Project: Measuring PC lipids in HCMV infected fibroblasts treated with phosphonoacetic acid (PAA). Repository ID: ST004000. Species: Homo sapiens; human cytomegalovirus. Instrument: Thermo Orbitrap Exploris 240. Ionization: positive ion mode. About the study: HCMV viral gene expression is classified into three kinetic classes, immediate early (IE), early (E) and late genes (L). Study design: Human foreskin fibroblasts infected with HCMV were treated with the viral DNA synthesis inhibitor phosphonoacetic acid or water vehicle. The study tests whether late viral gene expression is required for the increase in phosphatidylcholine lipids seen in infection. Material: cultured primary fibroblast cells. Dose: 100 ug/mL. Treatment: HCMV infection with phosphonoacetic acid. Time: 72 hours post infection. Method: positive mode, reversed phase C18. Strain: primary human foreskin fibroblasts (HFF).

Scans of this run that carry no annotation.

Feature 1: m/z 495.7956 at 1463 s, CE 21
strong (>30%): 61.2212 87.3525 110.2459 112.6941 113.9102 128.5218 160.1717 161.5285 161.7172 284.7237

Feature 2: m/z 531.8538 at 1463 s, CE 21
strong (>30%): 203.0853
medium (5-30%): 92.0357 123.8517 463.9124 486.9620

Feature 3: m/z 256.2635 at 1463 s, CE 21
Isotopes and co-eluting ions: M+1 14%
strong (>30%): 256.2634
medium (5-30%): 194.0090 203.0851
weak (<5%): 91.9006 98.9013 139.1654 163.1287 203.0956 228.0442 246.9931

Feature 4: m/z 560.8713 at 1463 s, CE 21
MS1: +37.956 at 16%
strong (>30%): 172.8633 241.2756 334.3945 377.3886 408.7404 443.2994

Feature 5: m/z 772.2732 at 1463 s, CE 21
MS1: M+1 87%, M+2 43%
strong (>30%): 394.8377 604.3729 624.9846 733.6716 772.2759

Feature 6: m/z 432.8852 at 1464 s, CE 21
strong (>30%): 75.0758 98.9839 150.1567 210.9490 287.0465 401.1739 432.8861

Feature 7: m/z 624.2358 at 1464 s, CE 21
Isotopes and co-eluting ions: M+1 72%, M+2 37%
strong (>30%): 121.9987 221.0852 225.0429 239.0953 295.1035 551.9874 624.2360

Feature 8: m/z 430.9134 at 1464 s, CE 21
strong (>30%): 98.9842 158.9643 203.0856
medium (5-30%): 141.0885 147.8563 208.9531 210.9503 360.0265

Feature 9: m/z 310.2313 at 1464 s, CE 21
strong (>30%): 207.1858 310.2309
medium (5-30%): 67.9549 125.1074 149.9550 168.2199 209.7567 230.9408 295.1135

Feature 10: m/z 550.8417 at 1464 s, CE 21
strong (>30%): 203.0853
medium (5-30%): 80.9480 84.9830 102.0558 102.0813 112.1243 136.8262 146.9367

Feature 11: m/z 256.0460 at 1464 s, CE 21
strong (>30%): 194.0091 203.0850 256.0456
medium (5-30%): 71.0599 162.1700 210.1702

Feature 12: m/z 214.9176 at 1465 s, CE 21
strong (>30%): 74.0963 79.9468 154.1594 214.9176
